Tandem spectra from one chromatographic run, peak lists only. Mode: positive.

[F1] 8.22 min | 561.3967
dominant (>50%):
561.3970
minor (4-15%):
128.0706,209.1844,223.2110,234.0412,293.1699,331.2276,355.1499,385.7587,461.2443,558.3989
trace (<4%):
277.1436,323.2554,337.1013

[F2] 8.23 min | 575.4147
dominant (>50%):
575.4103
minor (4-15%):
124.9990,125.1346,238.0989,264.1122,293.1733,294.2760,301.0939,301.1390,305.6724,330.1858,337.1079,350.2535,573.4061

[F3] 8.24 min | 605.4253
dominant (>50%):
605.4225
minor (4-15%):
242.8886,277.0796,305.2474,311.2493,323.2596,325.2103,333.1663,334.2239,336.1808,382.1382,385.1711,499.3257,586.3645

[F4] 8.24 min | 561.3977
dominant (>50%):
561.3966
minor (4-15%):
139.0547,223.2151,261.1944,279.1858,296.9969,301.1395,309.2710,339.1760,364.1904,365.2083,374.2560,543.3785,551.3013

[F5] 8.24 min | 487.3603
dominant (>50%):
487.3601
minor (4-15%):
97.1005,173.1374,209.1899,252.1720,255.2147,263.1912,265.2126,267.1949,301.1826,301.2140,449.2831,459.3793,485.3414

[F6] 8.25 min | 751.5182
dominant (>50%):
751.5158
minor (4-15%):
184.0742,401.2354,463.2076,568.2639,569.4830,638.8404,748.5739
trace (<4%):
693.4744,747.5463

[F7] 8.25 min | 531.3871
dominant (>50%):
531.3848
minor (4-15%):
177.1133,223.2105,301.1358,308.2456,309.1069,309.1996,309.2736,310.2408,311.2572,323.2565,333.1872,370.3265,529.3692

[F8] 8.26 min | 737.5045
dominant (>50%):
737.5012
minor (4-15%):
184.0716
trace (<4%):
268.1580,331.2575,358.3727,401.2261,477.2525,479.2686,564.8509

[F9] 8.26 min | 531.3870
dominant (>50%):
531.3835
minor (4-15%):
45.0592,260.2159,279.1758,307.2227,307.2599,309.2015,309.2782,310.2831,311.2564,320.2880,403.2282,506.9092
trace (<4%):
223.1715

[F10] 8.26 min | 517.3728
dominant (>50%):
517.3698
minor (4-15%):
209.1942,233.1079,238.2002,257.1776,293.2436,294.2802,301.1517,309.2056,309.2792,336.0990
trace (<4%):
283.1663,322.0583,447.1304

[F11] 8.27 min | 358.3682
dominant (>50%):
358.3664
minor (4-15%):
97.0515,122.0943,149.0694,163.0740,171.1826,189.0576,255.2829,261.1921,285.2195,321.2452,340.3567,356.2787,356.3193

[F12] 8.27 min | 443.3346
dominant (>50%):
223.2056,443.3360
minor (4-15%):
153.1349,209.1210,221.1909,224.2076,254.1434,257.2451,261.1862,339.8429,397.2210,425.3279,441.2569,441.3293

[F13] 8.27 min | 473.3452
dominant (>50%):
473.3448
major (15-50%):
251.2020
minor (4-15%):
182.1918,223.2066,225.0710,235.2108,242.1608,242.2084,245.1835,249.1423,252.2024,253.2152,427.2892,433.2921

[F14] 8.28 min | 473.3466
dominant (>50%):
473.3445
minor (4-15%):
164.1170,177.1139,184.0731,223.2031,241.1954,242.2000,250.1990,251.1966,252.2094,255.1706,323.2267,360.3108,376.8733

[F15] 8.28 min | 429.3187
dominant (>50%):
429.3192
major (15-50%):
209.1882,223.2075
minor (4-15%):
111.0802,113.1343,153.1257,191.1115,245.1806,310.2201,320.3156,324.3368,340.1512,411.2545,427.2460

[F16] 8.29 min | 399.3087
dominant (>50%):
399.3083
minor (4-15%):
99.0485,125.1357,161.0562,184.0677,189.1294,195.2077,223.9358,242.1610,296.3074,353.2106,378.1978,379.2930,397.3617

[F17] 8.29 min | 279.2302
dominant (>50%):
149.0221
major (15-50%):
223.2057,277.2140,277.2518
minor (4-15%):
93.0703,121.0256,140.1040,149.1339,163.1477,165.0917,167.0344,193.1321,245.2243,261.2226

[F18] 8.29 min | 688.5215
dominant (>50%):
688.5257
major (15-50%):
177.1134,291.1923,302.2123,375.2505,401.2411,407.2446,433.3067,437.1862,514.7984,546.3491,632.8831,676.1945,686.5162

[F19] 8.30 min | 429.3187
dominant (>50%):
429.3177
major (15-50%):
223.2056
minor (4-15%):
124.0846,155.1028,167.1475,184.0825,189.0168,205.1939,209.1886,210.1906,224.2089,281.7005,372.2199,390.2678

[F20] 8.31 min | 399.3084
dominant (>50%):
399.3078
minor (4-15%):
111.1162,125.1340,165.0917,239.1683,254.1657,267.2178,288.7066,309.2096,338.1917,339.1762,376.1966,397.2979
trace (<4%):
296.2951

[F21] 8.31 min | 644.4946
dominant (>50%):
644.4867
major (15-50%):
177.1100,248.7195,315.2777,327.1970,333.1700,337.1064,357.2349,365.1355,376.2451,427.3535,627.4756,628.4648,642.4958

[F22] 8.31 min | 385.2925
dominant (>50%):
385.2935
minor (4-15%):
111.1155,153.0833,181.0440,263.1135,307.1975,327.2365,371.7673,383.2194

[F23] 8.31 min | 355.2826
dominant (>50%):
355.2822
major (15-50%):
331.3046
minor (4-15%):
121.0637,137.0988,147.1164,159.0609,265.1898,287.1981,315.1929,332.3091,339.2661,353.1638,353.1927,353.2622

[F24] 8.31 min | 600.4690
dominant (>50%):
600.4627
major (15-50%):
299.2580,301.2726,312.2832,583.4354,584.4451,597.3102,597.4028
minor (4-15%):
283.2606,317.1992,372.2698,376.2524,597.4461,598.4641

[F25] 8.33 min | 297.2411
dominant (>50%):
297.2400
minor (4-15%):
235.2390,248.2304,263.2391,277.2553,281.2440,294.2841,295.2794
trace (<4%):
121.0956,176.1164,239.2067,257.1548,257.2473,280.2667

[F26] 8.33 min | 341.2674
dominant (>50%):
341.2667
minor (4-15%):
339.1066
trace (<4%):
142.0066,146.1026,155.8367,155.9758,226.1226,278.0506,301.2277,321.2661,332.2020,338.2648,339.2982,339.7612

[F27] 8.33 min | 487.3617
dominant (>50%):
487.3592
minor (4-15%):
245.1866,251.1983,261.1792,267.1899
trace (<4%):
195.0855,233.0845,235.0937,259.1375,262.1846,266.2035,281.2488,297.2338,368.8166

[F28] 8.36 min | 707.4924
dominant (>50%):
707.4918
minor (4-15%):
184.0695,201.0753,251.0869,333.1733,361.2751,365.1354,405.2051,432.2682,436.2510,485.7451,536.0916,549.1138,705.4157

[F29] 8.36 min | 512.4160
dominant (>50%):
223.2059
major (15-50%):
224.2107,495.3867,512.4146
minor (4-15%):
133.0815,177.1129,277.2288,283.1727,289.2130,290.2130,291.2244,293.2466,327.2070,496.3881

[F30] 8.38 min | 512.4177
dominant (>50%):
223.2054
major (15-50%):
224.2085
minor (4-15%):
125.0978,133.0863,177.1180,225.2108,290.2100,293.1932,293.2445,327.1965,402.3110,403.3038,495.3858,496.3881

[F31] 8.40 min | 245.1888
dominant (>50%):
245.1875
major (15-50%):
243.1744
minor (4-15%):
131.0860,141.0690,153.1250,159.1128,175.1126,185.1214,202.1370,202.1709,203.1460,230.1718,243.0560,243.2464

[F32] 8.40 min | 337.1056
dominant (>50%):
337.1039
major (15-50%):
335.1919
minor (4-15%):
95.0886,133.0928,163.1070,223.2119,269.8868,293.1126,299.1944,306.2359,307.7133,309.1943,316.2188,321.2821

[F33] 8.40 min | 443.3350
dominant (>50%):
223.2059
major (15-50%):
443.3329
minor (4-15%):
224.2095
trace (<4%):
153.1270,223.1695

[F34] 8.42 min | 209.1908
dominant (>50%):
209.1894
minor (4-15%):
91.0538,97.0638,107.0831,111.0811,139.1104,153.1257,207.1736
trace (<4%):
109.1017,123.0793,124.0901,161.0837,176.1172,194.1294

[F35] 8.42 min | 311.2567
dominant (>50%):
311.2552
major (15-50%):
237.1105,255.1227,291.2668,309.2387,309.2746
minor (4-15%):
153.0526,181.0558,191.0979,209.1123,256.1224,269.1814,291.1953,309.2013

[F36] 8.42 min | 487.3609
dominant (>50%):
487.3602
minor (4-15%):
223.2040,267.1950
trace (<4%):
202.0633,255.1878,263.1959,264.1933,265.2067,282.1499,348.2050,378.3142,398.2956,471.3573,485.3177

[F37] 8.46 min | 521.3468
dominant (>50%):
297.2393
major (15-50%):
521.3455
minor (4-15%):
223.2041,239.1983,245.0817,279.2686,298.2443
trace (<4%):
281.2397,299.2439,301.1421,328.7019,381.1754,459.3777,509.3907

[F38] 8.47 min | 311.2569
dominant (>50%):
311.2536
major (15-50%):
209.1182,237.1084,255.1216
minor (4-15%):
111.0437,139.1627,149.1350,153.0618,181.0473,191.1087,293.1691,309.2410,309.2746,309.3126

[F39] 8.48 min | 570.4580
dominant (>50%):
297.2391
major (15-50%):
298.2416
minor (4-15%):
104.1045,301.1421,311.2520,553.4283,570.4552
trace (<4%):
251.2380,291.0258,299.2465,313.2150,430.8178,450.2858,462.7530

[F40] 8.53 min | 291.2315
dominant (>50%):
291.2301
major (15-50%):
111.0677,122.0927,126.0922,150.1275,175.1143,223.1387,244.1237,265.1150,277.7188,282.6924,289.1756,289.2217,289.2522

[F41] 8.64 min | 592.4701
dominant (>50%):
311.2560
major (15-50%):
184.0721,592.4672
minor (4-15%):
211.0409,249.0489,297.2474,301.1359,312.2629,337.1003,342.7014,345.2835,380.2512,589.4295,590.4335

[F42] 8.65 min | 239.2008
dominant (>50%):
237.2201,239.1997
minor (4-15%):
95.0834,99.0415,107.0827,113.0623,139.1100,161.1294,179.1803,181.1616,183.1360,186.1322,228.9907,237.1814

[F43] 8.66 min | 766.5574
dominant (>50%):
766.5543
major (15-50%):
204.0991
minor (4-15%):
48.0731,183.0815,184.0728,186.0757,207.0698,311.2519,357.2519,400.2274,474.2852,477.2528,479.2448,481.2953

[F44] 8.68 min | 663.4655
dominant (>50%):
663.4643
major (15-50%):
311.2583,355.2759,388.2476
minor (4-15%):
227.1239,246.1428,288.1324,313.2701,347.1635,376.3047,378.2247,389.2501,546.3677,661.4589

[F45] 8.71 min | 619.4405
dominant (>50%):
619.4395
major (15-50%):
311.2552,333.1662,343.2227
minor (4-15%):
104.1045,126.0333,175.1450,297.2372,312.2599,331.2132,334.1807,559.3867,604.4476,605.4532

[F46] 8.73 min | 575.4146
dominant (>50%):
575.4144
major (15-50%):
311.2557,312.2634
minor (4-15%):
184.0687,300.1992,301.1437,319.1526,333.1626,337.1004,395.3803,413.3775,414.3809,441.2832,572.4532

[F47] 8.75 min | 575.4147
dominant (>50%):
575.4106
major (15-50%):
311.2551
minor (4-15%):
184.0743,256.2686,287.1598,299.2182,307.2750,312.2591,313.2513,325.2674,337.2043,361.2243,406.8266,573.3216

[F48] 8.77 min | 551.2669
dominant (>50%):
551.2651
major (15-50%):
311.2548
minor (4-15%):
312.2584,451.2460,463.2104,493.2242,493.2733,505.2618,521.2510,522.2582,523.2701,524.2759,533.2487,549.3535

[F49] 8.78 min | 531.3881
dominant (>50%):
531.3855
major (15-50%):
311.2576
minor (4-15%):
123.1315,166.0922,173.1213,237.2177,243.1738,243.8162,293.2021,295.2652,298.2800,312.2584,330.2110
trace (<4%):
297.2363

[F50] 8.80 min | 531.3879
dominant (>50%):
531.3843
major (15-50%):
311.2521
minor (4-15%):
203.0627,223.1982,253.1868,267.2469,294.2784,297.2448,312.2623,360.2426,391.6675,392.2306,513.2470,529.3118

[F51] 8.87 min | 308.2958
dominant (>50%):
308.2939
major (15-50%):
140.1091,149.1325,209.1192,237.1111,261.2210,280.2598
minor (4-15%):
107.0718,109.1014,123.1006,131.0845,135.1152,276.2684,291.2722

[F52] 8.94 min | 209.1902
dominant (>50%):
209.1898
minor (4-15%):
95.0839,97.0682,107.0869,111.0824,113.0988,121.1017,135.1149,137.0964,140.0839,141.1299,187.1238,193.2018,207.1939

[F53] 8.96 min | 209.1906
dominant (>50%):
209.1891
minor (4-15%):
68.8933,109.0655,109.1029,111.0762,137.0918,137.1302,139.1133,170.0863,175.1554,185.1032,186.1159,193.1967,207.1717

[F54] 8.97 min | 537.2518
dominant (>50%):
537.2474
major (15-50%):
237.2205,301.1408,509.2568
minor (4-15%):
121.1031,263.1694,299.1602,307.1277,407.1876,421.3147,449.1934,480.2121,481.2534,510.2505

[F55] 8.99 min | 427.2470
dominant (>50%):
427.2453
minor (4-15%):
109.1017,189.0121,211.2056,315.1170
trace (<4%):
166.0820,179.0858,184.0784,205.0656,210.1158,337.2904,388.2899,407.3728,425.2083

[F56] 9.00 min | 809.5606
dominant (>50%):
809.5584
major (15-50%):
184.0739
minor (4-15%):
185.0720,237.2214,361.1955,427.2437,453.2983,623.5562,693.4550,702.7822,790.5586,792.5822,806.6262,807.6375

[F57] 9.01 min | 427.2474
dominant (>50%):
427.2443
minor (4-15%):
109.1008,135.0456,167.1036,272.1788,315.1178,333.2211,409.3339
trace (<4%):
184.0744,187.1153,241.0990,251.0860,424.2814,425.3031

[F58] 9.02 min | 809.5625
dominant (>50%):
809.5603
major (15-50%):
184.0722
minor (4-15%):
117.0922,185.0775,270.1646,337.1133,431.2265,486.0473,500.2949,593.3634,790.5738,791.5793,805.5980,807.6594

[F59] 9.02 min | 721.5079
dominant (>50%):
721.5049
major (15-50%):
184.0736
minor (4-15%):
119.0762,273.8086,359.2605,397.7721,411.2542,420.2701,425.2854,427.2516,488.3319,666.4528,702.5290,718.5696

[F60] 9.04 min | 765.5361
dominant (>50%):
765.5311
major (15-50%):
184.0722
minor (4-15%):
121.1074,185.0809,357.2452,389.2843,762.5496
trace (<4%):
265.1637,421.1758,443.3312,497.4210,748.5410,761.5654,763.5707

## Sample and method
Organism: Cyanobacteria
MS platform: maXis
Preparation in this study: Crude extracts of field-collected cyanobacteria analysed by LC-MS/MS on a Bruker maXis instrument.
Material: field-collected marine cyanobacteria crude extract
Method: maXis LC-MS/MS
Project: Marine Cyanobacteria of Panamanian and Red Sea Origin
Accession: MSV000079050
